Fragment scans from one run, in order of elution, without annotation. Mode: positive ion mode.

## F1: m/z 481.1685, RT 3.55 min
strong (>30%): 317.0685 481.1689
medium (5-30%): 318.0697
weak (<5%): 123.1184 127.0368 149.0090 167.0311 177.0065 186.0679 189.0327 215.0523 219.0157 237.0292 249.0755 253.1439 258.0782 259.0606 269.1058 281.0491 285.0404 301.0875 302.0421 319.0728 323.1861 349.1276 423.1297 440.1315 441.1401

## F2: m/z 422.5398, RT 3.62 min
strong (>30%): 131.0010 149.0121 167.0250
medium (5-30%): 98.9755 112.9907 134.9960 203.0211 221.0331 277.0595 331.0493 331.9626 347.0201 349.0584 393.9689 415.9748

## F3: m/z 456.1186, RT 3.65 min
strong (>30%): 331.0498 349.0604
medium (5-30%): 85.0298 97.0294 107.0504 238.0492 247.0541 275.0935 297.0747 313.0386 332.0531 350.0633
weak (<5%): 109.0288 127.0357 145.0513 149.0573 169.0497 196.0385 219.0192 243.0186 245.0454 261.0298 314.0434 333.0586 351.0623 353.0537 355.0517 373.0580

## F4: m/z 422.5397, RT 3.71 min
strong (>30%): 131.0023 149.0118 167.0232 221.0324
medium (5-30%): 98.9765 112.9932 134.9966 203.0223 231.0901 239.0502 273.0693 275.0796 275.1192 277.0603 287.9478 288.0586 351.9656 393.9688 413.9832 415.9693
weak (<5%): 85.0261

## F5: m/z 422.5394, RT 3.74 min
strong (>30%): 131.0021 149.0128 167.0236 223.0947 257.0683 275.0807
medium (5-30%): 98.9740 112.9913 124.0856 151.0117 185.0323 203.0243 213.0791 221.0339 231.0921 239.0573 241.1471 275.0340 276.0823 277.0595 306.1131 331.1093 413.9744
weak (<5%): 181.0463 202.1072 258.0803 329.9514

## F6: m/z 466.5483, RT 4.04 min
strong (>30%): 98.9743 131.0020 149.0117 158.9974 161.0154 167.0228 177.0105 189.0070 201.0087 207.0226 219.0208 221.0338 237.0267 239.0442

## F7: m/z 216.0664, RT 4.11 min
strong (>30%): 93.0203 112.0288 131.0015 135.0448 145.0289 149.0120 163.0402 167.0228
medium (5-30%): 75.0108 84.0152 89.0402 90.0170 98.9759 99.0200 102.9703 107.0490 112.9912 117.0342 121.0350 135.0811 136.0473 153.0051 179.0840 191.1429
weak (<5%): 116.9862

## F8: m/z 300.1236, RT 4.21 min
strong (>30%): 146.0960 190.0865
medium (5-30%): 118.0658 131.0727 144.0830 153.0191 191.0898 258.0752
weak (<5%): 98.9738 117.0580 130.0660 131.0027 145.0868 147.0990 157.0093 165.0167 172.0777 229.0495 239.0388 257.0475

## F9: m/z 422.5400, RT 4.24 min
strong (>30%): 131.0028 149.0122 167.0235
medium (5-30%): 58.9624 98.9757 112.9913 116.9854 132.0070 134.9982 150.0191 153.0025 185.0353 197.0273 202.1087 203.0265 221.0362 223.0478 277.0622 278.0602 287.9497 297.9898 331.9555 353.9557 377.0157 413.9847 415.9737

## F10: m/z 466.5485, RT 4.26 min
strong (>30%): 98.9758 131.0017 149.0152 158.9941 170.9957 189.0088 202.1065 221.0343 239.0422
medium (5-30%): 110.9752 116.9854 124.9907 191.0258 301.0995

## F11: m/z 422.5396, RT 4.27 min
strong (>30%): 131.0022 149.0121 167.0238
medium (5-30%): 98.9721 112.9914 119.0009 134.9944 185.0135 202.1051 203.0225 221.0334 223.0513 239.0434 277.0590 331.9513 393.9693 413.9789 415.9741
weak (<5%): 100.9926 132.0091 137.0130 163.0392 165.0521 171.0182 329.9573 351.9481 377.0130

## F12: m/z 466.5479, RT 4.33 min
strong (>30%): 98.9719 110.9730 116.9852 123.1206 128.9866 131.0046 140.0723 149.0122 159.0001 167.0232 169.0181 170.9973 189.0063 191.0245 215.0590 221.0260 237.0249 239.0474

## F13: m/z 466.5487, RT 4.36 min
strong (>30%): 98.9751 107.0495 116.9851 128.9860 131.0016 145.0518 149.0092 154.0559 158.9968 167.0216 189.0090 191.0244 195.0658 203.0229 221.0364 239.0427 245.0721 263.0784 277.0645 301.1053 302.1094 319.1081
medium (5-30%): 331.0488

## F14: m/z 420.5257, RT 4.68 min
strong (>30%): 131.0019 149.0128 167.0230
medium (5-30%): 58.9641 98.9760 100.9912 112.9921 119.0508 135.0004 185.0388 189.0077 191.0235 203.0214 221.0338 223.0504 239.0237 239.0460 249.0327 277.0589 311.9517 331.9575 413.9825
weak (<5%): 153.0070 334.9325 373.9648 393.9730 415.9737 416.9549

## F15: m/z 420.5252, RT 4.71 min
strong (>30%): 131.0026 149.0124 167.0242
medium (5-30%): 98.9749 112.9921 116.9863 119.0501 125.9931 185.0127 202.1058 203.0242 221.0305 239.0466 277.0608 287.9513 289.9433 291.9303 297.9883 329.9618 331.9597 351.9617 393.9718 413.9781
weak (<5%): 177.0131 349.9628 353.9647 373.9559 395.9673

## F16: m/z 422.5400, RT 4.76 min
strong (>30%): 131.0016 149.0131 167.0227
medium (5-30%): 98.9729 112.9910 119.0013 150.0147 202.1022 203.0246 221.0320 223.0494 239.0458 241.0598 241.1417 243.0283 245.9365 277.0613 289.9422 317.9988 331.9514 373.9702 393.9692 395.9658 413.9767
weak (<5%): 151.0128 168.0298 213.0367 333.9511

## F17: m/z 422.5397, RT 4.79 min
strong (>30%): 131.0027 149.0129 167.0238
medium (5-30%): 98.9743 112.9912 116.9883 119.0015 151.0107 203.0240 221.0326 239.0384 277.0596 317.9984 331.9512 351.9605 393.9716 395.9577 413.9779 415.9688
weak (<5%): 134.9961 168.0274 169.0186 248.9843 269.9338 289.9444 333.9513

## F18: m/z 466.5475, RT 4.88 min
strong (>30%): 98.9754 170.9963 177.0533 179.0344 189.0088 205.0500 233.0408 259.0585 309.0760 327.0832 337.0720 369.0991
medium (5-30%): 128.9875 131.0024 149.0147 149.0614 151.0399 169.0522 177.0076 179.0089 211.0602 221.0327 239.0478 277.0680 295.0570 355.0795 370.0946 383.0792

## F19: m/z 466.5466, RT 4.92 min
strong (>30%): 98.9760 131.0012 149.0137 167.0233 170.9997 189.0076 191.0257 200.0486 202.1076 219.0197 233.0462 237.0334 316.1396
medium (5-30%): 116.9838 133.0658 179.0275 221.0397 239.0425 413.9731

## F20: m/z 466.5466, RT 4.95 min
strong (>30%): 98.9747 110.9747 116.9859 131.0003 133.0657 146.9976 149.0127 161.0120 167.0220 170.9973 182.9990 189.0080 191.0247 202.1026 207.0171 239.0461 257.0523 372.1735
medium (5-30%): 124.1125 177.0098 203.0247 219.0168 393.9693

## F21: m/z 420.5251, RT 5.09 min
strong (>30%): 131.0019 149.0122 167.0240
medium (5-30%): 98.9744 100.9903 112.9917 116.9881 119.0012 133.0639 134.9983 151.0106 168.0266 203.0227 221.0353 223.0533 239.0469 277.0599 331.9570 333.9494 351.9588 373.9554 393.9703 413.9756 415.9741
weak (<5%): 133.0009 241.0595

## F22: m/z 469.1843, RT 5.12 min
strong (>30%): 98.9763 131.0001 133.0655 149.0100 158.9992 170.9981 189.0073 201.0074 207.0171 221.0354 239.0466 469.1867
medium (5-30%): 143.0019 152.9828 161.0119

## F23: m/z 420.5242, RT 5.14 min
strong (>30%): 131.0020 149.0118 167.0228
medium (5-30%): 98.9757 112.9904 185.0185 203.0224 221.0340 223.0460 243.0124 257.0614 269.9342 277.0606 291.9380 331.9547 351.9653 377.0132 393.9734
weak (<5%): 58.9622 151.0099 274.9308 397.0331 415.9628

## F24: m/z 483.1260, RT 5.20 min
strong (>30%): 233.0424 247.0584 483.1275
medium (5-30%): 98.9747 131.0000 181.0431 201.0165 239.0470 259.0587 273.0747 339.0708 455.1354

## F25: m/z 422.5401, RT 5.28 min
strong (>30%): 131.0018 149.0130 167.0243
medium (5-30%): 98.9732 112.9919 151.0069 185.0125 203.0236 221.0336 239.0458 277.0586 289.9442 290.9296 308.9938 331.9573 351.9576 373.9627 393.9710 415.9718
weak (<5%): 119.0009 153.0042 245.9358 248.9873 274.9341 297.9821 317.9946

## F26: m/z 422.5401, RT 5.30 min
strong (>30%): 131.0021 149.0128 167.0228
medium (5-30%): 98.9758 100.9939 112.9906 116.9889 221.0339 239.0466 249.0279 277.0625 289.9460 331.9563 377.0164 393.9674 413.9759 415.9714
weak (<5%): 119.0013 132.0085 133.0672 150.0181 185.0156 189.0079 223.0530 373.9658 395.9689

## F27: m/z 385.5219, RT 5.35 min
strong (>30%): 229.1080 230.1162 231.1235
medium (5-30%): 92.0489 106.0662 108.0455 156.0125 203.0537 205.0688 215.0942 239.0421 293.0685
weak (<5%): 102.0929 105.0699 149.0144 202.0622 204.0273 216.0994 320.1548 321.1567

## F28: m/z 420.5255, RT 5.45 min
strong (>30%): 131.0020 149.0125 167.0236
medium (5-30%): 98.9759 100.9917 112.9919 116.9872 119.0001 134.9948 203.0242 221.0301 239.0434 257.0585 267.0414 276.9883 277.0619 289.9429 297.9901 373.9842 377.0113 393.9702 415.9716
weak (<5%): 168.0247 223.0508 257.0011 413.9688

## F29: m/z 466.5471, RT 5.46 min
strong (>30%): 98.9751 116.9863 131.0028 133.0653 134.9977 158.9960 161.0130 167.0240 170.9973 189.0084 191.0222 221.0342 239.0461
medium (5-30%): 112.9943 128.9873 146.9971 149.0119 202.1066

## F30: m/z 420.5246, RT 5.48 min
strong (>30%): 131.0009 149.0126 167.0232
medium (5-30%): 98.9742 100.9911 112.9911 119.0029 133.0668 177.0063 185.0100 221.0340 223.0560 239.0448 277.0609 351.9603 393.9725 415.9718
weak (<5%): 134.9977 203.0232 231.0141 247.9367 297.9922 331.9738 395.9680 413.9765

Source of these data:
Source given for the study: food metagenome
Acquired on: maXis
Sample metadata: strain: apple variety Fuji; method: C18 reverse phase, positive ESI, maXis Impact HD; latitude and longitude as deposited: 33.07 N, 116.59 W; extract: methanol; material: supernatant from fermenting juice; time: day 18 of fermentation
Data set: GFOP - Food - Plate1-26;28
Keywords: Food, Global FoodOmics, GFOP, Beverage
